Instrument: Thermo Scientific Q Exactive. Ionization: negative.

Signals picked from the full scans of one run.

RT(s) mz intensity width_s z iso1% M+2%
262 864.530 3.3e5 5 1 51 -
262 888.575 2.3e5 6 1 59 -
262 844.563 4.9e5 8 1 52 45
262 892.605 1.5e5 6 1 50 22
263 864.574 8.8e5 7 1 56 -
263 868.605 4.7e5 8 1 50 15
263 868.560 1.7e5 6 - - -
263 147.066 1.7e5 8 - - -
264 843.547 1.7e5 6 - - -
264 171.056 1.1e5 11 - - -
265 251.037 1.0e5 6 - - -
265 814.515 2.5e5 7 1 47 -
265 154.014 1.3e5 20 - - -
265 838.559 2.1e5 6 1 53 -
266 313.099 2.7e5 7 1 11 34
267 842.585 2.7e5 8 1 32 -
267 277.122 1.0e5 8 - - -
268 96.970 2.0e5 45 - - -
268 816.574 8.1e5 8 1 49 13
268 121.040 3.4e5 15 1 8 -
268 790.516 1.3e5 8 - - -
269 86.025 1.2e5 161 - - -
269 814.558 1.1e5 7 1 50 -
270 219.175 1.5e5 187 - - -
282 105.989 1.1e5 127 - - -
290 208.934 1.8e5 78 - - -
293 356.103 1.2e5 41 - - -
293 332.059 2.5e5 46 - - -
309 224.007 2.5e5 172 - - -
313 222.010 2.0e5 173 - - -
320 226.004 1.2e5 172 - - -
329 257.068 1.0e5 45 - - -
344 169.007 1.8e5 181 - - -
359 295.609 1.9e5 76 - - -
365 330.919 1.2e5 140 - - -
377 153.981 1.3e5 60 - - -
393 205.046 1.1e5 73 - - -
395 166.051 4.9e5 83 - - -
397 122.061 1.9e5 80 - - -
400 206.040 4.2e5 83 - - -
405 169.070 4.6e5 87 - - -
410 138.056 2.9e5 85 - - -
418 331.149 3.3e5 17 - - -
418 221.154 2.0e5 15 - - -
419 236.105 2.9e5 16 1 15 -
425 149.024 1.0e5 21 - - -
429 83.025 2.7e5 11 - - -
429 118.041 1.2e5 51 - - -
429 481.322 1.1e5 41 - - -
430 243.046 1.4e5 9 - - -
430 294.601 1.4e5 4 - - -
430 286.604 4.0e5 4 2 26 -
430 514.660 1.3e5 2 - - -
430 289.617 1.2e5 4 - - -
431 265.075 1.7e5 9 - - -
431 200.050 1.3e5 8 - - -
431 226.012 1.1e5 7 - - -
431 210.983 9.9e4 6 - - -
431 461.249 6.3e5 3 2 59 -
431 336.159 5.5e5 4 2 36 -
431 341.170 3.5e5 4 2 36 -
431 241.030 2.6e5 5 - - -
431 329.170 2.5e5 4 2 40 -
431 208.986 2.2e5 20 - - -
431 189.004 2.2e5 3 - - -
431 335.152 2.0e5 4 - - -
431 348.177 1.7e5 4 2 51 -
431 572.348 1.6e5 4 - - -
431 327.181 1.5e5 4 - - -
431 254.623 1.4e5 5 - - -
431 267.090 1.2e5 10 - - -
431 334.162 1.1e5 3 - - -
431 327.959 1.0e5 3 - - -
431 476.278 6.3e5 4 1 24 -
431 544.317 5.5e5 4 1 26 35
431 328.162 5.1e5 4 2 46 -
431 122.976 5.0e5 6 - - -
431 885.548 4.6e5 3 1 43 13
431 923.503 3.9e5 3 1 43 24
431 343.149 2.7e5 4 2 31 -
431 142.998 2.4e5 8 - - -
431 626.347 2.2e5 4 1 43 -
431 467.155 2.1e5 4 - - -
431 697.356 1.5e5 3 - - -
431 513.909 1.5e5 2 - - -
431 557.908 1.3e5 1 - - -
431 154.014 1.2e5 6 - - -
431 448.216 1.2e5 3 - - -
431 951.543 1.1e5 3 - - -
431 529.908 1.1e5 1 - - -
431 503.132 1.1e5 2 - - -
431 883.532 1.0e5 3 - - -
431 313.238 1.0e5 3 - - -
432 508.340 6.9e5 4 1 27 -
432 410.200 6.0e5 4 1 29 -
432 478.294 4.8e5 4 1 27 -
432 117.019 3.3e5 4 - - -
432 528.308 3.0e5 4 1 36 -
432 218.034 2.7e5 51 - - -
432 580.360 2.4e5 3 1 29 -
432 314.081 2.2e5 3 2 31 -
432 488.247 1.9e5 2 - - -
432 490.263 1.8e5 2 - - -
432 270.618 1.7e5 3 - - -
432 171.056 1.7e5 3 - - -
432 161.009 1.7e5 4 - - -
432 528.285 1.6e5 3 - - -
432 327.154 1.6e5 4 2 56 -
432 460.216 1.5e5 3 - - -
432 645.303 1.4e5 4 - - -
432 462.232 1.4e5 3 - - -
432 478.227 1.3e5 2 - - -
432 337.168 1.3e5 3 - - -
432 457.236 1.3e5 5 - - -
432 356.175 1.1e5 5 - - -
432 198.034 1.0e5 4 - - -
432 568.267 3.9e5 4 1 39 -
432 643.288 3.8e5 4 1 36 -
432 604.318 2.6e5 5 1 51 -
432 260.104 2.5e5 4 - - -
432 857.517 1.6e5 4 - - -
432 245.093 1.6e5 10 - - -
432 446.201 1.4e5 4 - - -
432 498.262 1.3e5 5 - - -
432 144.045 1.3e5 4 - - -
432 271.041 1.2e5 5 - - -
432 412.217 1.2e5 4 - - -
432 252.054 1.2e5 4 - - -
432 201.055 1.1e5 10 - - -
432 220.031 1.1e5 16 - - -
432 99.009 9.9e4 11 - - -
432 544.267 3.4e5 4 1 28 -
432 409.236 2.1e5 5 - - -
432 605.300 2.1e5 5 - - -
432 597.304 1.5e5 5 - - -
432 466.293 1.5e5 4 - - -
432 496.268 1.5e5 5 - - -
432 579.349 1.5e5 3 - - -
432 349.167 1.5e5 4 - - -
432 206.082 1.3e5 5 - - -
432 810.528 1.3e5 4 - - -
432 481.236 1.1e5 4 - - -
432 317.160 1.1e5 4 - - -
432 464.247 1.0e5 3 - - -
432 933.531 9.9e4 4 - - -
433 504.309 1.8e5 4 - - -
433 576.286 1.8e5 4 - - -
433 433.235 1.7e5 5 - - -
433 412.246 1.2e5 4 - - -
433 140.986 1.0e5 7 - - -
433 192.066 6.7e5 6 1 14 -
433 208.934 2.0e5 14 - - -
433 226.996 2.7e5 14 - - -
433 297.614 1.3e5 4 - - -
433 398.104 1.1e5 5 - - -
433 408.184 9.8e4 4 - - -
434 134.894 1.5e5 11 - - -
434 224.165 1.3e5 11 - - -
434 595.288 3.7e5 6 1 40 -
434 622.997 1.6e5 4 - - -
434 183.060 1.4e5 56 - - -
434 365.246 1.1e5 5 - - -
435 100.004 3.3e5 10 - - -
435 285.126 2.6e5 6 - - -
435 571.288 2.0e5 6 1 29 -
436 160.842 4.6e5 3 - - -
436 162.839 3.9e5 3 - - -
436 164.836 1.2e5 3 - - -
439 694.999 1.4e5 4 - - -
440 141.030 1.1e5 4 - - -
440 143.028 1.0e5 4 - - -
440 140.922 1.2e5 13 - - -
440 330.919 1.2e5 25 - - -
440 70.927 1.1e5 8 - - -
440 330.134 1.0e5 7 - - -
440 231.077 1.9e5 12 - - -
441 530.279 3.7e5 7 1 29 -
442 661.275 3.3e5 6 1 29 -
442 767.334 1.7e5 10 - - -
443 411.317 1.5e5 7 - - -
443 624.994 1.2e5 31 3 63 -
443 678.996 1.3e5 10 - - -
445 568.995 1.8e5 9 - - -
446 766.003 1.5e5 9 - - -
446 676.332 1.7e5 2 - - -
447 178.051 1.4e5 8 - - -
447 87.999 1.0e5 19 - - -
447 691.338 1.0e5 8 - - -
448 158.082 1.7e5 24 - - -
448 140.922 1.2e5 3 - - -
448 142.918 1.2e5 14 - - -
448 70.926 1.2e5 6 - - -
448 571.991 1.0e5 22 - - -
449 874.671 1.2e5 13 - - -
449 766.669 1.9e5 8 - - -
450 70.965 1.3e5 19 - - -
450 141.029 1.3e5 11 - - -
450 143.027 1.3e5 20 - - -
450 528.263 1.8e5 9 - - -
450 498.262 3.2e5 5 1 31 -
